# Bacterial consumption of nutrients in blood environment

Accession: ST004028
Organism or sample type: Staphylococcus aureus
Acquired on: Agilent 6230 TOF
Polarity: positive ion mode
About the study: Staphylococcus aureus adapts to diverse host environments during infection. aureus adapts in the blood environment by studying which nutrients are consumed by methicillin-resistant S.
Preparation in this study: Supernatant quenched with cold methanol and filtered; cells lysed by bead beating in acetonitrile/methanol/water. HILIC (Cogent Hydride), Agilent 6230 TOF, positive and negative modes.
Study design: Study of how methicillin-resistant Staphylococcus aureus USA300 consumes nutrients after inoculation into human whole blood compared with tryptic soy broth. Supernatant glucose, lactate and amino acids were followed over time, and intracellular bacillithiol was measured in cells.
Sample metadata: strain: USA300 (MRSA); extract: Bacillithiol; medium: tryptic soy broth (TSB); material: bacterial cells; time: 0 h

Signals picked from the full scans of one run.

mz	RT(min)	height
316.978	19.90	7.4e3
293.133	19.92	2.2e4
213.110	19.92	1.7e4
285.115	19.92	1.5e4
232.151	19.92	1.1e4
175.040	19.93	8.1e3
219.140	19.93	7.8e3
277.110	19.95	1.2e4
115.081	19.95	1.2e4
300.019	19.95	1.2e4
270.122	19.95	1.1e4
280.160	19.95	1.1e4
254.126	19.95	8.9e3
305.119	19.95	8.4e3
278.214	19.97	1.7e4
196.094	19.97	1.2e4
319.140	19.98	7.5e3
158.999	20.00	1.5e4
312.020	20.00	1.1e4
291.105	20.00	9.5e3
192.119	20.00	7.5e3
323.159	20.02	1.1e4
280.157	20.05	1.1e4
297.029	20.05	8.4e3
228.085	20.07	2.8e4
322.189	20.07	2.0e4
189.062	20.07	8.9e3
293.139	20.08	2.2e4
246.124	20.10	1.5e4
327.151	20.10	1.3e4
219.137	20.10	8.2e3
171.089	20.12	2.2e4
232.102	20.12	1.6e4
272.104	20.12	1.2e4
254.125	20.12	9.8e3
278.204	20.13	2.2e4
235.101	20.13	1.6e4
92.992	20.15	8.6e3
196.097	20.17	1.3e4
312.018	20.17	1.2e4
287.092	20.17	1.1e4
212.105	20.17	1.0e4
172.088	20.17	1.0e4
104.061	20.17	9.1e3
147.001	20.17	8.5e3
253.981	20.17	7.7e3
263.087	20.18	2.4e4
321.025	20.18	8.5e3
80.046	20.20	3.2e4
314.021	20.20	1.6e4
127.069	20.22	3.2e4
279.123	20.22	1.4e4
288.108	20.22	9.0e3
200.007	20.23	2.1e4
287.099	20.23	9.5e3
319.137	20.23	7.3e3
205.054	20.25	1.6e4
189.057	20.25	9.0e3
199.126	20.27	7.9e3
264.070	20.28	1.3e4
264.116	20.28	9.9e3
182.091	20.30	1.8e4
337.049	20.30	1.1e4
296.158	20.30	1.1e4
291.107	20.30	1.0e4
302.130	20.32	7.0e3
297.157	20.33	1.4e4
218.034	20.35	2.1e4
200.052	20.35	1.3e4
133.558	20.35	8.8e3
293.135	20.37	2.5e4
325.165	20.37	8.9e3
213.106	20.38	1.9e4
236.093	20.38	1.2e4
170.074	20.40	1.4e4
199.086	20.40	1.1e4
266.114	20.40	7.6e3
316.976	20.40	7.4e3
232.107	20.42	1.7e4
115.082	20.42	1.2e4
283.114	20.43	2.1e4
192.078	20.43	1.2e4
291.111	20.43	9.8e3
325.162	20.43	9.6e3
121.555	20.43	8.6e3
218.034	20.45	2.0e4
240.126	20.45	1.2e4
280.158	20.45	1.1e4
241.093	20.47	3.4e4
219.051	20.47	1.1e4
292.148	20.47	6.9e3
232.151	20.48	1.0e4
266.110	20.48	7.8e3
112.553	20.50	1.6e4
307.128	20.50	1.3e4
150.121	20.50	1.1e4
228.089	20.52	3.0e4
232.102	20.52	1.6e4
132.085	20.53	1.9e4
108.106	20.53	1.1e4
